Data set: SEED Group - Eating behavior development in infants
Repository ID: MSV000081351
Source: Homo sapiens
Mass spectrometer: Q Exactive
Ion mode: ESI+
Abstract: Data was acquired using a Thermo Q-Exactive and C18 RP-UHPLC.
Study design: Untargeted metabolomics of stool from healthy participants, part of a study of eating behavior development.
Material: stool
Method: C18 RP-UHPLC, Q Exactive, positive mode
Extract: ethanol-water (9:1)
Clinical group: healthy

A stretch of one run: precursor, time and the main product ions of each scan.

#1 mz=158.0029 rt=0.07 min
78.9971: 10 | 97.0076: 40 | 106.9919: 50 | 125.0025: 100 | 128.9506: 6

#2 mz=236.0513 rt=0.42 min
56.9652: 6 | 106.0499: 20 | 119.0015: 7 | 127.0502: 4 | 146.0600: 30 | 163.0278: 18 | 185.0408: 32 | 189.0434: 12 | 195.0250: 7 | 203.0512: 87 | 204.0529: 7 | 207.0539: 30 | 208.0574: 5 | 213.0357: 100 | 214.0374: 9 | 231.0461: 28

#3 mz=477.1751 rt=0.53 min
120.0808: 5 | 146.0124: 5 | 164.0230: 7 | 166.0863: 4 | 200.0592: 4 | 218.0701: 16 | 228.0545: 6 | 258.0645: 33 | 276.0751: 100 | 277.0784: 4 | 294.0856: 5 | 347.1129: 6 | 459.1652: 8 | 477.1759: 27

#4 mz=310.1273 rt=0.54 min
70.0655: 24 | 81.0337: 22 | 84.0445: 31 | 84.0809: 32 | 87.0440: 13 | 97.0283: 12 | 103.0390: 50 | 116.0707: 26 | 120.0808: 29 | 123.0440: 16 | 130.0498: 14 | 130.0863: 14 | 132.0807: 13 | 136.0757: 100 | 146.0600: 38 | 147.0441: 13 | 165.0547: 88 | 166.0863: 14 | 182.0812: 77 | 202.0863: 15 | 203.9965: 14 | 213.1229: 12 | 222.0075: 23 | 247.1071: 18 | 264.1223: 21 | 276.0749: 14 | 292.1196: 35 | 310.1306: 60

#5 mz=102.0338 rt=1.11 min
56.9652: 100 | 70.0128: 13 | 79.0180: 66 | 84.9597: 15 | 88.0231: 25

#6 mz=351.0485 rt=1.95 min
90.9766: 6 | 142.9386: 100 | 271.0913: 59 | 351.0488: 100

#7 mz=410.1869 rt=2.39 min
121.0075: 3 | 123.0231: 9 | 135.0232: 5 | 136.0756: 2 | 137.0388: 5 | 147.0232: 4 | 149.0388: 7 | 163.0284: 9 | 189.0434: 6 | 193.0650: 30 | 194.0682: 4 | 205.0908: 8 | 207.0443: 10 | 207.0541: 8 | 219.0808: 5 | 233.0708: 20 | 234.0748: 4 | 251.0800: 11 | 259.0843: 3 | 277.0950: 13 | 278.0982: 3 | 303.1105: 2 | 321.1181: 7 | 350.1870: 3 | 351.1889: 17 | 352.1922: 4 | 365.1488: 7 | 410.1874: 100

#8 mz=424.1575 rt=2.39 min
56.9660: 4 | 119.0015: 7 | 133.0170: 5 | 145.0172: 5 | 163.0278: 27 | 177.0433: 11 | 181.0386: 5 | 189.0434: 19 | 203.0588: 4 | 205.0910: 8 | 207.0550: 40 | 208.0582: 4 | 221.0695: 12 | 233.0698: 49 | 234.0736: 7 | 247.0849: 8 | 251.0799: 24 | 259.0850: 5 | 277.0952: 28 | 278.0982: 6 | 291.1109: 7 | 321.1217: 43 | 322.1248: 12 | 335.1367: 4 | 365.1467: 13 | 366.1507: 4 | 381.1202: 5 | 424.1579: 100

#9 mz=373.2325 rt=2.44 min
87.0441: 4 | 89.0597: 100 | 90.0630: 31 | 91.0636: 4 | 133.0859: 42 | 134.0892: 23 | 177.1121: 7 | 178.1155: 6

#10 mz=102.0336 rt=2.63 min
56.9652: 100 | 70.0128: 13 | 79.0180: 65 | 88.0231: 19

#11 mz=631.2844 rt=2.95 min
145.0174: 7 | 163.0279: 27 | 189.0435: 22 | 207.0541: 48 | 233.0697: 77 | 251.0801: 37 | 259.0849: 8 | 277.0956: 54 | 303.1109: 9 | 321.1222: 21 | 347.1381: 9 | 365.1485: 10 | 391.1647: 7 | 409.1747: 4 | 541.2524: 9 | 585.2799: 100 | 586.2836: 13

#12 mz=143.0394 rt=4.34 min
56.9652: 8 | 70.0128: 18 | 79.0180: 100 | 84.9597: 28 | 88.0231: 42 | 97.0075: 7 | 102.9702: 6 | 120.0235: 29

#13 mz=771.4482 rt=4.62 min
347.1653: 12 | 365.1749: 12 | 427.2455: 17 | 428.2489: 18 | 429.2610: 100 | 430.2644: 11

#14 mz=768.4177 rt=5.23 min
393.2089: 6 | 411.2203: 27 | 429.2313: 58 | 430.2327: 6 | 447.2419: 100 | 448.2463: 10 | 465.2527: 56 | 466.2552: 5 | 469.2924: 22 | 470.2978: 10 | 727.3918: 21 | 745.4009: 20

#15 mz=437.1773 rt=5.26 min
69.0338: 10 | 95.0855: 5 | 243.1222: 5 | 373.1352: 18 | 391.1463: 100 | 392.1491: 8 | 409.1569: 12 | 414.1636: 14 | 432.1752: 5

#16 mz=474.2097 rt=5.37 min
117.0677: 4 | 131.0833: 7 | 145.0989: 5 | 173.1325: 14 | 351.1275: 4 | 369.1398: 5 | 387.1513: 39 | 405.1619: 100 | 406.1652: 8 | 410.1669: 6 | 423.1723: 11 | 428.1775: 13

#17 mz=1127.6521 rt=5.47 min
411.2505: 38 | 427.2155: 41 | 445.2260: 100 | 446.2295: 8 | 739.3911: 7

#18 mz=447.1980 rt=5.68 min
365.1434: 9 | 383.1559: 14 | 392.1617: 9 | 401.1669: 91 | 401.6688: 5 | 402.1698: 7 | 419.1773: 100 | 420.1806: 9 | 437.1879: 11 | 442.1934: 4

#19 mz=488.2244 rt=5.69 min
231.1742: 6 | 365.1432: 6 | 383.1557: 7 | 401.1669: 54 | 402.1698: 5 | 419.1774: 100 | 420.1807: 8 | 424.1826: 6 | 437.1878: 10 | 442.1931: 11

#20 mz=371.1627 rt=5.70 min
81.0700: 5 | 89.0597: 24 | 95.0855: 5 | 133.0859: 11 | 268.2631: 100 | 307.1572: 6 | 325.1681: 6 | 371.1628: 65

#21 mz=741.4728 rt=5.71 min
413.2664: 11 | 414.2697: 12 | 415.2818: 100 | 416.2853: 9

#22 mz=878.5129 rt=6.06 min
89.0597: 6 | 163.0280: 8 | 189.0434: 5 | 207.0539: 11 | 233.0696: 14 | 251.0797: 6 | 277.0955: 7 | 781.5281: 100 | 782.5317: 17

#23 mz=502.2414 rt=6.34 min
89.0583: 5 | 379.1592: 6 | 397.1718: 21 | 415.1826: 100 | 416.1857: 9 | 433.1931: 21

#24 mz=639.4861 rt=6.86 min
81.0701: 4 | 93.0699: 5 | 95.0856: 5 | 119.0856: 4 | 257.2262: 5 | 321.2099: 44 | 339.2211: 100 | 340.2243: 7 | 357.2316: 63 | 358.2353: 4 | 375.2420: 4 | 459.2709: 4 | 579.3142: 5 | 639.4932: 8
